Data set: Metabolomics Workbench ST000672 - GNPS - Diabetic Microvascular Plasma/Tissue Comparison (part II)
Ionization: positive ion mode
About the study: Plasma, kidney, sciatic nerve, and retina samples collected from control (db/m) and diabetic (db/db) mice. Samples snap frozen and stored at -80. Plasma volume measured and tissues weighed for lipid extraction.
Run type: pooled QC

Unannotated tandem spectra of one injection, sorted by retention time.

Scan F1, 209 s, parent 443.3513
mass_to_charge = [443.348,323.225,339.007,408.392,383.250,257.006,390.379,309.210,383.018,425.341,408.417,383.279,426.319,100.113,218.910,88.113,372.371,324.227,322.993,426.373,408.372,383.176,155.010,130.930];
abundance = [100,12,4,3,2,2,2,2,2,2,1,1,1,1,1,1,1,1,1,1,1,1,1,1];

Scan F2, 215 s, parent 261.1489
mass_to_charge = [98.976,201.055,141.004,160.038,99.979,140.000,141.040,201.035,159.997,220.063,200.067,55.022,191.068,159.051,159.000,59.069,99.990,71.955];
abundance = [100,34,29,22,21,21,15,14,11,9,7,5,4,4,4,4,3,3];

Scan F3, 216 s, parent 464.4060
mass_to_charge = [165.091,429.373,74.098,447.285,464.413,423.324,341.015,88.116,205.128,171.134,447.102,221.170,429.084,446.397,391.333,447.405,391.284,137.097];
abundance = [100,75,31,21,20,9,7,6,5,5,5,3,3,3,3,2,2,2];

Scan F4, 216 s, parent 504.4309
mass_to_charge = [428.363,504.427,446.378,391.282,323.224,164.084,165.088,324.226,149.024,407.345,114.085,59.062];
abundance = [100,53,40,8,6,5,4,4,4,4,3,3];

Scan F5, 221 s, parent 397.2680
mass_to_charge = [285.177,337.241,155.031,173.053,173.043,88.111,338.979,296.161,337.209,323.236,59.062];
abundance = [100,69,67,50,43,35,30,28,10,10,8];

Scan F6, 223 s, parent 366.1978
mass_to_charge = [279.090,88.113,201.047,223.074,223.105,149.018];
abundance = [100,48,19,5,3,3];

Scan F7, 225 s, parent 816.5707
mass_to_charge = [816.570,798.564,184.073,780.532,780.555];
abundance = [100,18,13,1,1];

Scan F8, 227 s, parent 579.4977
mass_to_charge = [579.495,561.487,543.475,525.469,279.229,544.475,562.492,419.352,293.247,403.362,407.381,515.479,302.223,321.278,281.241,562.471,449.358,421.368,419.385,433.363,263.236,526.459,265.216];
abundance = [100,64,13,5,3,3,3,3,2,2,2,2,2,2,2,2,2,2,2,2,2,1,1];

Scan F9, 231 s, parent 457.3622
mass_to_charge = [457.364,397.295,285.165,173.042,303.234,155.033,305.241,207.102,323.229,416.281,399.269];
abundance = [100,55,11,8,4,4,3,3,2,2,2];

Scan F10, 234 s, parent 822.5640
mass_to_charge = [822.556,804.550,184.073];
abundance = [100,89,23];

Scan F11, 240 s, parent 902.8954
mass_to_charge = [886.366,885.363,767.287,768.290,808.321,807.318,887.367,689.241,649.209,690.243,902.895];
abundance = [100,73,8,8,7,6,6,4,3,3,3];

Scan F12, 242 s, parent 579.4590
mass_to_charge = [579.453,562.487,561.486,543.473,544.476,526.468,293.246,525.458,515.487,577.617,279.228,392.358,280.229,450.368,391.356,463.382,449.359,135.118,443.395,393.350,245.221,562.553,561.439,123.112,461.393,431.353,155.106];
abundance = [100,16,15,8,7,5,2,1,1,1,1,1,1,1,1,1,1,1,1,1,1,1,1,1,1,1,1];

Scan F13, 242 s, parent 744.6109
mass_to_charge = [354.336,391.288,184.076,279.159,149.024,727.548,113.134,167.035,227.133,352.361,603.506,167.024,119.084,727.516,726.488,709.497];
abundance = [100,87,25,16,15,10,8,7,7,5,4,3,3,2,2,2];

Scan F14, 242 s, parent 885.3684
mass_to_charge = [885.364,767.288,807.319,689.242,649.210,729.272,571.164,882.536,119.086,611.196,377.054,495.130,455.100,531.134];
abundance = [100,16,13,7,6,2,2,1,1,1,1,1,1,1];

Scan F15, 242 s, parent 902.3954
mass_to_charge = [885.364,886.363,767.288,807.319,902.391,887.322,689.242,649.210,887.766,887.086,887.548,886.622,882.541,729.273,886.889,571.164];
abundance = [100,36,17,14,13,9,8,7,5,4,4,3,3,3,3,2];

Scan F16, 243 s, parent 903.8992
mass_to_charge = [887.371,886.369,885.368,888.375,768.291,808.325,769.295,809.325,690.244,767.291,903.897,650.215];
abundance = [100,78,11,9,8,5,5,5,3,2,2,2];

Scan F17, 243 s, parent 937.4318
mass_to_charge = [885.361,886.373,902.393,903.402,807.317,767.297,689.249,887.363,808.324,887.402,937.419,88.113,768.279,891.347];
abundance = [100,26,14,7,6,5,5,5,4,4,3,2,2,2];

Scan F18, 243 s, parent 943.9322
mass_to_charge = [885.367,886.363,905.339,59.063,887.370,905.845,807.314,904.843,767.277,902.408,904.367,943.946,553.417,903.408,904.321];
abundance = [100,51,25,14,11,8,6,6,5,4,4,4,3,3,3];

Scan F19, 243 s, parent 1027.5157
mass_to_charge = [1027.502,143.154,967.359,907.355,985.380,886.335,143.115,885.343,908.341,983.883,967.416,885.380,967.309,983.411,907.297,143.087];
abundance = [100,76,45,9,7,5,4,4,3,3,3,3,2,2,2,2];

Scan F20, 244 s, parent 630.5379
mass_to_charge = [630.539,531.435,530.437,279.230,570.454,595.436,510.237,184.070,613.448,572.408,100.113];
abundance = [100,52,20,11,8,6,4,3,3,3,2];

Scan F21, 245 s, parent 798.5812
mass_to_charge = [391.285,780.550,149.023,184.073,279.159,167.034,261.148,408.311];
abundance = [100,77,22,19,8,6,4,3];

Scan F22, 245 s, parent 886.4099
mass_to_charge = [768.291,808.323,690.245,650.215,767.289,689.241,649.210,807.321,730.277,883.543,572.166,571.163,119.087,612.203,729.273];
abundance = [100,84,37,28,27,17,15,14,13,8,7,7,5,4,4];

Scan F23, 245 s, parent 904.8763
mass_to_charge = [888.377,887.373,885.368,886.373,904.866,769.293,809.322,770.295,889.381,810.331,768.292,691.251,767.291];
abundance = [100,93,32,13,9,8,6,5,4,3,3,3,2];

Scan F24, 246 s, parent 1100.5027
mass_to_charge = [907.349,885.365,886.372,908.349,1100.507,887.366,902.395,905.373,909.363,903.394,904.857,391.285,888.367,904.880,767.279,571.142,889.366,905.874,413.268,807.320,689.262,768.296];
abundance = [100,98,81,79,22,15,11,11,10,6,5,5,5,4,3,3,3,3,3,3,3,2];

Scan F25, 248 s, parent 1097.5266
mass_to_charge = [885.368,902.395,886.371,903.400,902.893,767.286,391.286,1097.528,807.323];
abundance = [100,24,20,4,4,3,3,2,2];

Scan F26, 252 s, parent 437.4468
mass_to_charge = [392.287,149.023,150.027,437.453,88.112,391.281,167.034,338.343,384.333,168.038,350.344,419.420,256.962,280.158,419.376,100.112,71.087,261.145,419.396,377.281,280.180,262.158,420.346,338.356,308.194,279.166];
abundance = [100,71,34,28,18,16,15,9,9,8,6,6,6,5,5,5,4,4,4,4,3,3,3,2,2,2];

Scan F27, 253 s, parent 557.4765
mass_to_charge = [437.440,419.415,372.232,371.227,540.190,465.427,540.422,521.445,90.064,465.453,413.280,372.210,134.091,133.094,539.460,57.071,401.421];
abundance = [100,43,40,40,22,20,16,16,15,15,14,13,11,11,5,5,5];

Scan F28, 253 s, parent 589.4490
mass_to_charge = [314.246,572.451,313.242,529.320,334.199,316.213,572.468,129.051,199.144,414.260,413.258,101.058,384.332,313.227];
abundance = [100,43,29,28,22,22,19,18,17,16,16,12,8,7];

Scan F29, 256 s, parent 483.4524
mass_to_charge = [483.447,59.063,442.340,466.382,283.176,448.427,423.322,284.179,88.114,133.087,425.356,100.113,102.128,441.335,423.356,143.157,270.291,89.062,423.300,396.224,302.970];
abundance = [100,32,24,19,17,11,11,11,8,6,6,5,4,4,4,3,2,2,2,2,2];

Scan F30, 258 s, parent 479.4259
mass_to_charge = [88.113,89.117,88.077];
abundance = [100,22,2];
